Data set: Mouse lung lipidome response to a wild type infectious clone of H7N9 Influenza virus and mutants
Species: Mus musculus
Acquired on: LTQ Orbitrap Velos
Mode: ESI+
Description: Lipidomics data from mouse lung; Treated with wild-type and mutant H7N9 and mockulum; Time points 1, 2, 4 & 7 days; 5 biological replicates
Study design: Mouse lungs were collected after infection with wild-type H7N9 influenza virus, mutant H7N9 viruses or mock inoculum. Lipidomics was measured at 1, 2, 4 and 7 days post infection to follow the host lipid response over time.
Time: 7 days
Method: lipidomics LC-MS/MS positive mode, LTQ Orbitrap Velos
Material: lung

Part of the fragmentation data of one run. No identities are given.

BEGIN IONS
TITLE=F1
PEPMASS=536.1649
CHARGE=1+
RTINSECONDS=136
147.0656 6
149.0448 58
167.0554 11
221.0844 12
223.0634 11
225.0429 5
239.0944 6
281.0513 85
283.0316 1
299.0619 100
326.9660 8
341.0178 12
344.9760 24
355.0695 3
359.0287 16
415.0367 46
503.1069 2
END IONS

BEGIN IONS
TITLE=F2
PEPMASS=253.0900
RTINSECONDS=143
121.1146 6
123.1084 3
127.0784 4
135.1751 7
141.1634 3
159.1634 2
163.1028 5
179.0419 6
190.1715 3
191.0802 3
193.0605 10
194.0517 5
195.1793 6
197.1924 9
207.1044 22
209.0233 10
210.9519 5
217.1502 14
218.0278 3
225.1303 7
235.1300 100
236.7947 3
END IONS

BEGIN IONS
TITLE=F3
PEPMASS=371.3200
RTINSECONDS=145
111.0873 3
128.9777 25
147.0045 24
195.0555 2
240.2651 2
241.1937 25
259.1143 100
259.9164 2
268.2395 2
268.9375 2
281.0910 2
283.0789 5
295.0851 2
311.1395 3
313.1985 2
326.1092 3
329.0403 12
329.9519 3
348.6950 2
353.0983 9
354.2325 5
355.1077 37
END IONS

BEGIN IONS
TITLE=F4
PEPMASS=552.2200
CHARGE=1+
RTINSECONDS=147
123.0070 2
221.0722 18
222.2081 10
223.0820 14
295.1749 5
296.1867 7
297.1878 11
369.1356 6
370.2700 9
371.1420 22
443.2222 7
445.2289 18
454.4745 3
471.1910 4
489.1512 4
493.0889 2
507.5455 6
508.4052 2
519.1020 3
532.5698 2
534.2413 17
535.1984 100
END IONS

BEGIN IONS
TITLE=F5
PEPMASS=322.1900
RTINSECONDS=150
101.0963 1
123.0735 1
163.1258 3
164.1650 1
179.9757 2
237.9363 1
241.1827 1
247.0875 1
258.2697 3
264.2526 2
274.2679 2
277.0655 100
277.9628 2
279.2520 3
286.2742 1
287.0850 2
288.3196 2
295.1779 1
304.2026 23
305.2257 16
END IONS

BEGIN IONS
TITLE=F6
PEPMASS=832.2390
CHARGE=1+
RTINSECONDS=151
111.0146 6
133.9997 6
149.0446 30
163.1218 6
171.1530 6
218.8094 6
221.0848 33
225.0424 20
239.0945 26
269.9239 7
281.0510 32
281.2285 7
285.0096 22
299.0616 46
341.0197 12
355.0698 100
359.0285 23
415.0383 19
END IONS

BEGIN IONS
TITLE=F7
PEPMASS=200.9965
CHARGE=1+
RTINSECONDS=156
100.9568 10
114.0547 2
114.1152 2
115.9802 7
118.9434 2
118.9673 16
125.9722 5
128.9631 1
133.9908 7
136.9540 5
139.9879 3
140.9955 4
142.0034 20
157.0269 33
159.0062 17
159.9700 100
160.0134 10
170.0094 5
173.9931 5
175.0374 3
177.9804 27
185.0330 4
END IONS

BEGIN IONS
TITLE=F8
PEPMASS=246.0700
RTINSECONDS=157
158.0221 6
159.0428 1
186.0534 14
201.0164 10
203.0322 100
END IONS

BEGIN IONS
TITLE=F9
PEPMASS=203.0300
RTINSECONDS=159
119.9954 10
133.9748 8
142.1590 100
143.0113 6
143.1623 21
143.9989 14
144.0191 5
157.0268 8
157.9746 7
159.0063 10
159.0224 19
159.0426 9
159.9903 22
161.0018 10
161.0218 10
161.9674 17
162.0057 40
171.0175 7
180.0164 16
184.2058 7
201.0166 26
203.0323 42
END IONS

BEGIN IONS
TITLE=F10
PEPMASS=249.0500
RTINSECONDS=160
145.0065 2
159.0223 11
161.0015 4
161.0378 2
161.0953 1
163.0164 2
173.0125 3
187.0178 5
189.0329 4
189.0542 1
203.0119 24
205.0276 100
206.0291 5
207.0633 4
236.9620 1
END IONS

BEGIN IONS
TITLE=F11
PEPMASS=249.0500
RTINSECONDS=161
109.0571 1
133.1751 1
135.1140 1
139.1759 1
151.1195 4
161.0589 3
163.0134 2
165.0859 2
166.1296 1
173.1505 3
188.9814 4
191.2162 1
193.1377 1
203.1624 8
203.9814 1
204.9802 100
205.9678 19
221.0880 2
231.1907 21
END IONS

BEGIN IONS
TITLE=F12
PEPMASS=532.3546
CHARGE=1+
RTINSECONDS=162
319.1095 4
375.1723 100
431.2348 78
487.2972 28
532.3547 5
END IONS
